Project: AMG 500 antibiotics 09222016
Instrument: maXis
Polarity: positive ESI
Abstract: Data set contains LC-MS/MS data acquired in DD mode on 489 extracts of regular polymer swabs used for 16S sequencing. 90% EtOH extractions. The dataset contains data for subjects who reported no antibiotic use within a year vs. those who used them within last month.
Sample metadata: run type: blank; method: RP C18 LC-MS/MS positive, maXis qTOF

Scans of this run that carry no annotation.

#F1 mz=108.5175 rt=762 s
(86.0070,243)
(87.0041,999)
(94.0154,90)
(95.0131,379)
(95.9902,136)
(96.0091,530)
(96.0605,90)
(96.0954,52)
(97.0074,133)
(98.0130,209)
(98.9639,104)
(104.0205,171)
(104.9595,84)
(105.0122,203)
(106.0148,107)
(107.0167,49)

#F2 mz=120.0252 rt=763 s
(75.9998,342)
(78.9306,378)
(88.0241,321)
(90.9050,357)
(94.9254,293)
(96.0091,264)
(96.9401,228)
(97.0119,257)
(102.0903,392)
(106.0185,999)
(113.9638,293)
(114.9502,171)
(115.0323,271)

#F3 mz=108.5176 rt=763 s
(85.9493,73)
(86.0061,433)
(87.0047,668)
(88.0066,106)
(90.9066,47)
(90.9520,89)
(93.9557,47)
(94.0242,93)
(95.0111,999)
(96.0094,986)
(97.0097,346)
(97.9531,64)
(98.0126,69)
(100.0157,115)
(104.0158,93)
(105.0144,158)
(106.0154,695)
(106.9622,58)

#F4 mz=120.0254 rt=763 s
(78.9303,338)
(85.0072,345)
(85.9430,187)
(88.0021,208)
(92.0499,223)
(94.0137,208)
(96.9401,604)
(97.0128,834)
(98.0217,302)
(100.9404,208)
(106.0164,999)
(106.9747,280)
(107.0145,223)
(108.0160,316)
(108.9606,273)
(114.9884,230)

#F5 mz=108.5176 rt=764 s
(78.9946,29)
(81.9983,31)
(85.9425,59)
(86.0064,164)
(87.0046,435)
(88.0055,87)
(88.9526,30)
(90.9483,27)
(95.0116,319)
(96.0091,999)
(97.0108,96)
(98.0150,57)
(99.9524,37)
(100.0118,31)
(104.0168,81)
(105.0162,187)
(106.0146,370)
(107.0126,56)

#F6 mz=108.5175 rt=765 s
(78.0071,43)
(85.0048,50)
(85.0529,34)
(86.0071,115)
(87.0045,438)
(90.9474,49)
(92.9472,31)
(95.0114,371)
(96.0095,999)
(97.0095,215)
(98.0113,124)
(104.0174,167)
(105.0142,182)
(106.0149,334)
(107.0172,62)

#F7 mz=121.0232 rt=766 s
(91.9633,200)
(96.9369,688)
(96.9932,256)
(97.0122,744)
(97.9494,272)
(98.9674,431)
(104.9521,184)
(106.0138,320)
(107.0135,567)
(107.9608,216)
(109.0134,352)
(110.0137,392)
(114.9477,487)
(115.9662,224)
(116.9707,927)
(118.9674,999)

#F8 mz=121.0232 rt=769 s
(80.9445,434)
(88.0071,320)
(88.0200,320)
(94.9318,311)
(96.9376,999)
(96.9953,339)
(97.0102,679)
(99.9624,367)
(104.9502,349)
(106.0151,791)
(106.9367,311)
(107.0154,273)
(109.0197,556)
(111.9669,500)
(112.9533,302)
(115.9639,481)
(116.9743,367)
(118.9689,660)

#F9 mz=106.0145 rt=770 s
(91.9556,111)
(93.0200,999)
(93.9510,76)
(96.9401,104)
(97.0113,82)
(100.0346,89)
(101.0080,85)
(103.0162,117)

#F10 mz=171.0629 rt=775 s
(78.9997,93)
(88.9532,103)
(107.9495,48)
(109.9608,66)
(130.0083,62)
(130.9650,64)
(134.0129,77)
(138.9638,49)
(143.9981,88)
(147.9731,75)
(148.0155,132)
(148.9758,235)
(149.9604,68)
(150.0157,66)
(154.0775,90)
(159.0903,90)
(168.0804,66)
(171.0619,999)

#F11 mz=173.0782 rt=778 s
(108.9075,29)
(113.9404,25)
(125.9562,27)
(126.9703,40)
(132.0049,29)
(132.9887,29)
(139.9776,26)
(142.9675,41)
(148.9778,131)
(149.9402,92)
(150.0137,141)
(151.0154,33)
(153.9579,39)
(156.0590,32)
(167.9586,45)
(168.0249,60)
(169.0237,38)
(173.0781,999)
